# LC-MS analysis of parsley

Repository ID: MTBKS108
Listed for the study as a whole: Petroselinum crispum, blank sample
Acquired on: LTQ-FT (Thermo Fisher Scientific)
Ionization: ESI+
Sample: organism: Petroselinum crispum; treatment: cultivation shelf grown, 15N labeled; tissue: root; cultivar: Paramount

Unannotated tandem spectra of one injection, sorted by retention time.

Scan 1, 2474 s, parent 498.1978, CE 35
mz,intensity
147.0085,228
155.0328,101
246.2092,54
253.1970,32
301.0801,999
319.1920,550
335.1892,39
397.1755,39
418.3107,94
424.0749,39
455.1187,39
461.5659,58
463.0259,403
467.0725,48
480.2396,418
488.7557,134

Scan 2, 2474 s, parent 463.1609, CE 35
mz,intensity
147.1085,264
154.9674,458
161.0121,43
294.8170,32
301.1546,999
307.2588,40
311.3540,38
325.1792,38
343.0178,40
355.1098,32
398.4193,32
419.2320,165
426.9680,81
435.1794,32
445.2810,267
454.3059,81

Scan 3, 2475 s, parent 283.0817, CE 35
mz,intensity
195.0075,179
237.0270,999
247.0240,63
265.1281,231

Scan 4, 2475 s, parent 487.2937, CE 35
mz,intensity
451.4341,372
469.3423,999

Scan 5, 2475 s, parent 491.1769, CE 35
mz,intensity
305.3357,296
323.1641,102
333.3231,205
354.9402,110
359.3321,921
409.1605,102
410.3742,110
421.2962,101
426.1043,182
436.4026,136
454.3660,213
472.3801,734
473.3372,999
474.4409,84

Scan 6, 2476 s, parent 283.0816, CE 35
mz,intensity
195.0342,179
236.9819,999
247.0878,69
265.0215,231

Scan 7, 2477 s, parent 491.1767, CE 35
mz,intensity
189.9684,68
219.0888,112
302.2887,130
305.2679,148
311.2988,121
334.2752,174
335.3952,148
359.3019,999
361.1574,139
376.9007,68
416.2788,477
417.3482,112
418.4633,59
460.3928,106
471.3902,112
472.4456,400
473.3648,543
481.8063,88

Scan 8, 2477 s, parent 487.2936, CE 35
mz,intensity
433.4375,34
450.8725,51
451.4959,341
469.3310,999

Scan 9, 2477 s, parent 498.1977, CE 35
mz,intensity
147.0829,236
155.0466,215
300.8199,597
302.0190,615
319.2193,413
320.0714,300
336.8416,162
377.3734,68
397.0648,94
408.9663,82
418.1452,111
439.2672,108
453.3418,159
455.4300,73
463.8109,386
481.4436,999
485.0818,74
490.3729,69

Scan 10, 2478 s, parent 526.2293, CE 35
mz,intensity
155.0281,409
301.1188,831
319.1265,999
345.3537,45
364.0222,72
433.3174,34
462.8936,97
473.9108,32
482.2906,97
490.4019,61
493.1049,33
508.2628,206
516.8774,35

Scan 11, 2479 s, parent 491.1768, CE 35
mz,intensity
231.1506,286
266.8724,105
271.0881,148
287.2411,202
329.3535,126
343.4064,148
349.2078,105
349.8417,96
359.3689,925
389.3954,116
411.2964,209
421.3058,126
437.2765,94
454.3744,105
469.4344,169
472.5573,209
473.2876,999
482.1474,137

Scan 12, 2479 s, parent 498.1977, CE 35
mz,intensity
147.0456,376
154.9962,411
156.0692,167
301.1636,999
302.0942,656
319.2136,712
320.0952,401
398.4751,98
422.2521,123
444.7019,142
445.4371,95
455.3276,291
463.0700,140
468.7025,120
469.3607,98
481.2454,872
489.6782,107
490.2882,113

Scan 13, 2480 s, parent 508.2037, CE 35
mz,intensity
169.1814,67
254.9732,59
265.0893,143
282.9149,45
295.0078,112
332.0156,51
381.3001,82
417.7932,180
427.1945,89
444.4907,150
453.1390,67
461.8543,75
472.7250,171
476.5014,89
490.2386,999

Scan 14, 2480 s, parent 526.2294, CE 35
mz,intensity
146.8872,41
154.8637,261
197.0609,33
208.1308,39
301.1208,530
319.1138,999
364.0095,75
463.0262,80
477.9424,32
507.3163,38
508.2307,161
509.4366,58

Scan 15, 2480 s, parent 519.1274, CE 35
mz,intensity
189.0536,366
191.1872,95
271.2272,194
335.3416,119
357.1851,137
361.1647,142
365.3431,142
369.0624,99
387.3575,192
388.2335,101
436.1137,105
456.1760,110
473.2507,132
475.2769,238
480.7018,99
483.1187,124
489.3505,430
501.2260,999

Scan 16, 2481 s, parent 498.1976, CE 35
mz,intensity
147.0433,93
154.9484,230
301.0311,611
302.0471,575
318.9758,355
320.1443,395
417.7510,117
423.6975,165
453.2471,110
454.4982,117
455.3685,90
457.9519,75
463.3199,176
464.1845,135
472.3607,83
481.4167,999
486.5174,70
489.9428,218

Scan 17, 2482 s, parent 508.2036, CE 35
mz,intensity
253.1879,202
265.2079,145
359.1986,179
361.9049,111
386.4701,258
396.6761,222
409.2627,157
422.2542,179
425.2902,168
427.0739,373
434.2402,122
446.2031,100
455.2842,168
460.4057,134
472.3094,336
478.3111,124
490.3554,999
491.4842,258

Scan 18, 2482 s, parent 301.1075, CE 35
mz,intensity
146.9135,999
154.9809,982
269.2017,114
283.0448,197
284.0935,32
286.1419,77

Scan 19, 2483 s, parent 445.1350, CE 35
mz,intensity
138.1216,48
150.9341,44
154.9559,999
203.1116,44
217.1343,101
247.1237,918
283.0794,225
313.2497,108
339.3324,48
359.1833,56
365.2806,60
397.2847,56
400.7647,44
409.3403,77
411.3111,64
417.4377,56
427.3690,570
436.7554,60

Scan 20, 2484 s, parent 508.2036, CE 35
mz,intensity
259.0830,610
310.1555,201
317.6677,334
332.0259,210
345.0436,209
386.9252,156
418.3990,174
427.2868,174
428.3036,174
467.6821,410
489.3130,156
490.2140,999
491.1017,227
499.4063,245

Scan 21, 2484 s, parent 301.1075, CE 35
mz,intensity
126.9730,32
146.9382,999
154.9169,965
161.0397,31
269.0927,117
283.0068,202
284.1271,30
286.1515,63

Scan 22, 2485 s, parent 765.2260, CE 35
mz,intensity
279.1737,147
311.0750,493
323.1646,999
325.1045,114
341.0663,118
345.0677,117
347.2205,102
377.3026,129
423.1196,90
467.3420,146
523.5222,122
559.4453,538
589.1747,176
603.2101,134
632.9099,154
633.5998,169
735.2772,303
747.2878,162

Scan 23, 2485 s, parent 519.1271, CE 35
mz,intensity
189.0362,514
223.2476,149
225.2498,191
241.0524,246
271.1238,425
306.9365,191
317.0782,533
318.0828,255
357.2388,284
385.3542,180
387.3045,273
389.1790,841
415.3861,191
489.0936,344
500.7675,540
501.3848,999
508.1873,287
509.5726,201

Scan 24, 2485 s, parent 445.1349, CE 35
mz,intensity
154.9775,588
170.9920,46
219.0227,91
229.0235,50
233.1027,58
247.1150,927
253.1496,46
265.0783,150
283.0197,133
333.2831,37
371.4402,54
399.4102,42
405.3097,122
407.2737,63
408.3849,46
409.3032,172
427.3684,999
431.2646,122

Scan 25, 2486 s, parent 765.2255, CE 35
mz,intensity
278.8830,76
311.1456,478
323.0700,999
325.1952,192
341.0188,293
347.2631,141
365.2967,88
541.1901,245
558.9748,603
559.5836,268
583.0477,88
589.1832,242
603.5031,166
681.0987,74
729.2778,136
735.0410,350
736.7469,76
747.6949,85

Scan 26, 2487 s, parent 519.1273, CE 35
mz,intensity
189.1257,234
225.0978,217
271.0612,293
285.2366,110
306.3326,114
306.9822,152
317.1957,333
318.1848,316
357.3331,287
369.2794,122
379.1465,209
388.9927,311
475.4565,197
483.4111,180
489.2353,370
500.3156,171
501.3127,999
510.0949,150

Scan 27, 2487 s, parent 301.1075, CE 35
mz,intensity
145.0024,34
146.9867,999
154.9244,870
237.1689,33
269.1625,117
283.0686,234
284.0305,48
286.1590,75

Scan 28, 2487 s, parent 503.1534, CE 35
mz,intensity
323.2601,56
324.2261,234
340.3218,143
341.1414,999
459.1391,42
484.3805,36
485.3333,68

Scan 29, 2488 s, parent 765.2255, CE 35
mz,intensity
291.1154,290
292.2906,98
311.2307,729
323.1649,999
324.2329,111
325.2618,242
341.1196,219
353.2762,186
505.2872,103
523.1328,170
524.3972,95
541.2880,404
559.2302,633
560.1972,147
589.0262,172
735.1716,268
747.2625,177
753.8078,99

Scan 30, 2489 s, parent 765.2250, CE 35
mz,intensity
251.1601,134
279.0822,97
291.2366,81
311.2069,693
323.1995,999
325.2699,296
341.1081,244
377.1976,126
401.0247,81
523.1566,373
528.7714,75
541.2586,445
559.1694,629
589.1861,237
734.9615,286
746.2571,125
747.1378,122
753.0175,87

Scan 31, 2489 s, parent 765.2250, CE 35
mz,intensity
279.1234,77
291.2776,142
311.1670,514
323.1760,967
325.2160,301
335.1538,75
341.2359,191
347.2161,71
419.1660,125
523.2655,97
535.3771,79
541.1949,208
559.2370,999
589.1300,267
633.2897,77
735.2822,246
747.3558,140
748.3472,108

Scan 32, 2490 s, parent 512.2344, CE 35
mz,intensity
154.9894,71
200.9337,136
273.0181,47
295.2293,66
301.3038,251
306.1944,123
317.9387,52
319.2518,434
352.0474,52
356.4011,71
389.6503,95
393.3477,57
395.2977,61
424.2615,52
445.1414,61
469.7847,61
494.3129,999
495.1355,162

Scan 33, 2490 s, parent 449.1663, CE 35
mz,intensity
163.2058,90
213.1348,221
227.1854,83
271.3099,83
333.2044,137
358.2889,237
366.2384,106
374.9596,129
384.0615,106
396.9821,124
402.3522,129
403.3812,121
405.2713,311
407.0069,98
413.1242,393
431.3098,999
440.0506,312

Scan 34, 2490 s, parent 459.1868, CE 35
mz,intensity
137.0664,127
168.1010,127
187.0844,167
210.9880,674
297.1252,640
303.3474,206
317.0421,157
319.1865,206
327.1203,187
353.0347,157
360.6609,127
371.2254,137
396.1571,233
415.2304,305
423.1779,452
427.8841,215
438.1516,157
441.2050,999

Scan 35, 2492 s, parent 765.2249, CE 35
mz,intensity
246.9032,87
263.2856,66
291.2411,175
311.1809,768
323.2371,928
325.3142,219
335.2476,80
341.1913,393
401.2051,108
523.0982,95
541.2292,449
553.4444,68
559.2352,999
589.0995,189
603.1747,69
633.3344,105
735.1036,629
747.3223,113

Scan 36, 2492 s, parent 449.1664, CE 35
mz,intensity
219.0556,64
236.2443,73
245.1498,60
287.2979,115
319.3734,85
332.1574,147
344.9382,68
349.3581,68
358.2054,64
374.7977,97
388.1734,60
389.3830,129
403.2838,64
413.2289,326
417.4407,77
431.1941,999
440.1381,161
440.9214,82

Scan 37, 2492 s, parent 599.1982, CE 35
mz,intensity
461.2455,213
479.1420,107
485.2078,50
515.2188,57
527.2293,96
545.2817,102
562.6927,98
563.2935,999
581.1167,855

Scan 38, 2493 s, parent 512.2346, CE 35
mz,intensity
147.0439,171
154.9297,162
199.1128,131
236.9876,131
301.1874,332
304.9792,110
315.0952,121
331.1025,110
381.0674,162
392.2190,120
416.4928,131
427.4437,111
465.9954,483
467.1190,213
484.4945,110
485.1385,162
493.1876,324
494.2807,999

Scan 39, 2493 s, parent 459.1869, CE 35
mz,intensity
179.1039,356
211.0696,725
233.0841,139
267.7937,277
319.0341,246
331.2306,310
373.1820,153
383.4583,246
395.2084,152
396.2240,200
405.3483,184
415.2874,401
417.4753,250
423.2486,310
424.6569,231
428.1956,231
441.1195,999
441.9143,231

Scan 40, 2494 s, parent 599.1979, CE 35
mz,intensity
461.1576,187
479.1674,101
485.2518,32
515.1137,41
527.1893,98
545.1130,97
563.1992,968
581.0883,999

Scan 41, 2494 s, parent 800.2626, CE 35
mz,intensity
251.2492,44
279.1483,37
311.2476,286
323.1928,261
325.2602,110
340.9889,164
523.1732,91
541.2966,107
559.2896,464
589.1229,38
623.2352,32
735.0942,213
765.0373,999
781.4038,114
788.9945,37

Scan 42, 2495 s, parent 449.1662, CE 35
mz,intensity
181.0851,106
228.9067,68
281.7728,81
287.1216,63
293.2819,97
301.3545,93
317.1603,55
319.0867,224
325.3544,59
367.2485,109
374.7272,72
403.1905,105
406.0299,97
417.9956,168
421.2418,69
431.2180,999
431.8865,124
439.8878,51

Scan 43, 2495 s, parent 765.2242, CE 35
mz,intensity
252.0988,271
291.2759,237
311.2095,687
312.1382,620
313.3033,218
324.1945,633
325.3335,380
341.1625,228
506.4066,207
524.4139,281
543.0198,480
546.8444,211
559.2968,631
560.2515,999
634.5366,308
736.3389,407
748.0415,517
748.8259,596

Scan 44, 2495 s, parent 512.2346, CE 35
mz,intensity
197.9050,105
246.2084,105
335.2980,450
343.3193,94
355.2169,105
364.2910,170
426.3911,159
456.5459,289
464.4370,181
468.1520,359
469.9698,148
477.5040,192
490.4789,299
494.2972,999
496.3155,162
502.7357,382

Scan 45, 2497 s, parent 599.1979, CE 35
mz,intensity
461.2285,216
479.1821,92
485.2844,50
515.1390,48
527.2557,120
545.1718,87
563.1458,999
581.1158,892

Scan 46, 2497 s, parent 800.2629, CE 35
mz,intensity
251.0692,72
279.2911,66
311.1831,293
323.1922,233
341.0035,144
517.3930,31
523.1801,84
541.1965,142
559.2550,374
589.2258,108
735.0886,168
764.4003,143
765.0599,999
781.2540,53

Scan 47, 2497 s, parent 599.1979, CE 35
mz,intensity
461.1257,83
462.2567,149
480.1637,67
527.8740,44
546.2179,63
563.2387,385
564.1750,999
581.1335,554
582.1545,865

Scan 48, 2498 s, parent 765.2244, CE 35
mz,intensity
280.1067,215
311.1959,459
312.3183,191
323.2551,446
324.1926,273
325.2380,534
495.3064,233
519.3244,294
559.4278,924
560.1612,999
561.0329,547
589.6092,217
684.2766,344
736.2668,491
737.0509,248
748.1674,354
748.8171,160
749.4240,230

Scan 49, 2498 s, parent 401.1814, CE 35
mz,intensity
130.9099,116
238.8831,553
272.9617,58
279.2842,36
291.1617,141
298.8571,36
325.2686,286
329.2499,64
336.0365,115
337.8813,261
340.8841,35
347.1964,96
357.3032,34
365.1841,94
381.1682,54
383.2874,999
392.1944,310
395.1065,37

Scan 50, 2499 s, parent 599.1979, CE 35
mz,intensity
461.2214,66
462.1638,165
479.1583,61
480.1213,92
486.1859,72
528.2977,82
546.3117,61
563.2332,305
564.1863,999
581.2784,425
582.2141,917

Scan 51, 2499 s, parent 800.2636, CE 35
mz,intensity
311.2139,304
323.1810,228
325.2829,44
340.9988,73
419.3461,31
523.3049,53
541.1650,76
559.2104,549
734.6334,70
735.2763,197
764.3831,60
764.9832,999
778.3630,31
781.2198,31
782.1607,32

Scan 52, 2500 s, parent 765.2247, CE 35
mz,intensity
292.1060,157
311.2706,492
312.1954,215
313.2089,163
323.2438,390
324.1464,400
325.2303,198
327.1479,148
341.1171,183
506.3485,195
523.6548,141
524.2640,162
542.1461,456
560.1858,999
561.1767,264
737.4426,168
748.3104,305
749.3864,338

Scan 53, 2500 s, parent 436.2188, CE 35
mz,intensity
155.0538,67
207.1999,67
211.1286,352
273.3016,192
274.2127,658
295.1199,127
355.2516,81
359.9312,104
371.7360,107
383.1653,345
391.0941,812
392.7065,231
401.0558,999
404.7485,128
416.6929,71
418.0492,304
419.0063,134
426.4813,223

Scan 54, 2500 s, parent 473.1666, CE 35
mz,intensity
188.8977,78
221.1078,163
225.2078,156
242.9631,63
261.0474,241
264.9511,80
300.3534,63
305.3203,75
311.0310,157
320.9404,999
387.1890,495
413.0258,191
427.3546,223
428.5247,421
429.2828,837
437.0328,164
454.3229,104
455.4221,490

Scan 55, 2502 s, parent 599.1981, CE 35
mz,intensity
420.2982,40
461.1767,144
462.2070,187
479.1918,74
480.1873,79
486.2643,35
515.1523,32
527.6228,64
528.3154,93
546.2457,89
553.7065,34
563.1453,575
564.2526,999
581.3126,931
582.1613,994

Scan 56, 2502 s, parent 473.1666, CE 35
mz,intensity
219.2064,47
220.9622,46
225.0632,50
260.9041,145
265.1465,44
293.2554,62
308.9937,32
311.2106,165
320.9373,277
345.0836,33
387.2480,274
411.1223,37
427.0911,37
429.1656,999
455.3676,430
464.3059,63

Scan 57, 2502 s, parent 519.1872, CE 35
mz,intensity
158.9870,64
223.2684,49
265.1753,53
271.0457,189
324.2095,139
329.0322,79
339.2086,83
345.3237,73
357.1497,345
387.3279,60
389.2993,405
395.2264,72
453.7382,80
457.1407,161
458.2328,53
483.3600,66
500.2189,75
501.3046,999

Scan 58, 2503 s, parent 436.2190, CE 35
mz,intensity
137.1015,284
211.1211,332
230.9422,117
264.9317,200
273.1357,798
274.1556,730
279.2232,92
355.1087,100
372.9517,161
383.1399,384
390.2807,362
391.0758,529
392.2070,143
399.2285,131
401.0757,999
417.1894,462
418.3899,232
427.7216,95

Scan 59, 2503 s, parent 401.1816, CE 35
mz,intensity
213.1131,33
219.1149,38
239.1815,162
258.9780,34
279.1531,46
291.2492,68
324.7604,47
325.3621,77
335.6680,37
337.4172,52
338.3733,68
341.3083,44
347.1610,33
363.2511,47
365.1335,97
381.1936,39
383.1978,999
392.1064,121

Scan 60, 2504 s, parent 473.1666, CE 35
mz,intensity
218.8986,78
221.0054,102
230.9726,51
260.9937,267
265.1869,90
267.1153,46
299.1852,61
305.1216,72
320.9492,476
325.2204,48
341.1436,72
369.0435,65
387.1359,225
391.4449,57
409.0664,59
412.8273,190
429.1591,999
455.4074,265

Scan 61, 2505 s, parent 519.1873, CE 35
mz,intensity
271.3146,153
287.1601,67
324.1014,229
339.1626,124
343.2317,149
354.7657,63
357.2193,929
397.3240,62
421.7341,78
438.7018,106
459.3540,78
466.1743,59
472.7955,62
475.3821,133
487.7208,110
489.1876,101
501.2828,999
509.9465,71

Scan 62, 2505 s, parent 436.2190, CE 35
mz,intensity
134.9671,191
137.1167,280
193.0458,111
256.2386,382
273.2502,411
274.2299,500
310.2702,112
341.0143,201
345.0378,115
354.1747,121
372.9714,117
383.1120,511
390.7737,999
391.3834,406
401.0958,898
417.3476,559
418.2327,593
426.4507,124

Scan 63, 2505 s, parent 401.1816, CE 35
mz,intensity
213.1785,66
238.8837,111
279.2203,41
291.1955,34
336.1247,39
337.9081,45
339.3251,145
365.3540,67
383.2231,999
386.4169,35
392.3110,128

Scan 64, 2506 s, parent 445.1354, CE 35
mz,intensity
193.1069,225
197.1287,483
213.0382,64
221.2018,445
239.0915,533
263.1564,963
269.2910,87
305.1671,631
315.0753,235
353.2801,87
364.2927,79
385.6609,109
391.3034,519
409.1928,439
413.7841,218
426.3070,379
427.2591,999
436.6626,79

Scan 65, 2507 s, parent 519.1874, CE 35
mz,intensity
187.0837,94
271.0034,247
324.2451,172
327.3280,149
339.1699,132
343.2490,223
344.9785,123
356.3019,189
357.1730,695
389.3092,245
413.3011,90
431.2759,119
473.6639,172
475.3154,226
482.7959,98
496.6804,249
500.5124,149
501.2554,999

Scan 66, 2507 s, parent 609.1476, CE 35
mz,intensity
271.0659,999
433.2255,67

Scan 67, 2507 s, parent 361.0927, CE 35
mz,intensity
113.0277,62
204.2373,97
221.0840,121
233.0317,126
249.0939,51
263.1152,62
289.3231,68
296.8635,262
299.2195,109
303.3498,86
304.2410,86
310.0093,68
314.9507,108
329.3214,126
333.1028,114
343.1882,999
345.1628,122
352.0404,205

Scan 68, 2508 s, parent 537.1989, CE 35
mz,intensity
211.0611,98
270.0812,88
271.3170,88
317.1391,207
327.3050,205
331.3334,280
353.3378,95
365.3485,95
375.4094,204
405.2617,354
462.8509,80
476.8669,293
483.2416,110
491.1094,110
493.6864,307
501.2537,264
518.2486,119
519.2730,999

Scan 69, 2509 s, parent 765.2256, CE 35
mz,intensity
279.1860,117
291.2832,98
311.2141,684
323.2105,847
325.2885,127
341.1052,247
347.3157,81
365.2374,120
401.2535,125
505.1824,103
523.1876,297
541.2750,396
559.2045,999
583.3218,61
589.3572,238
633.2234,59
735.1908,339
747.5538,65

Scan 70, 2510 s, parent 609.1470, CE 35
mz,intensity
271.0610,999
433.2212,56

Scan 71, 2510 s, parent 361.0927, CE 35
mz,intensity
137.9048,61
166.9632,106
205.0503,116
219.1912,61
229.0999,150
230.9018,84
243.0997,90
253.2005,84
270.9523,139
296.2957,89
299.1476,81
313.2294,78
315.0699,145
317.0626,95
319.9969,50
329.1998,55
333.1190,89
343.2524,999

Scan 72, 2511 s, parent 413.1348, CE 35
mz,intensity
351.2270,47
395.1491,999

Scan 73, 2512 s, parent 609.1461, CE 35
mz,intensity
271.0911,999
433.1895,60

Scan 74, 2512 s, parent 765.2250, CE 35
mz,intensity
231.0529,86
311.2436,611
323.2216,999
325.1253,189
335.2242,142
341.0302,159
377.2581,78
505.1660,138
523.2228,97
541.2783,413
559.2482,858
589.2733,268
678.6886,80
735.2344,390
746.4101,87
747.2686,100
752.1829,87
755.5806,68
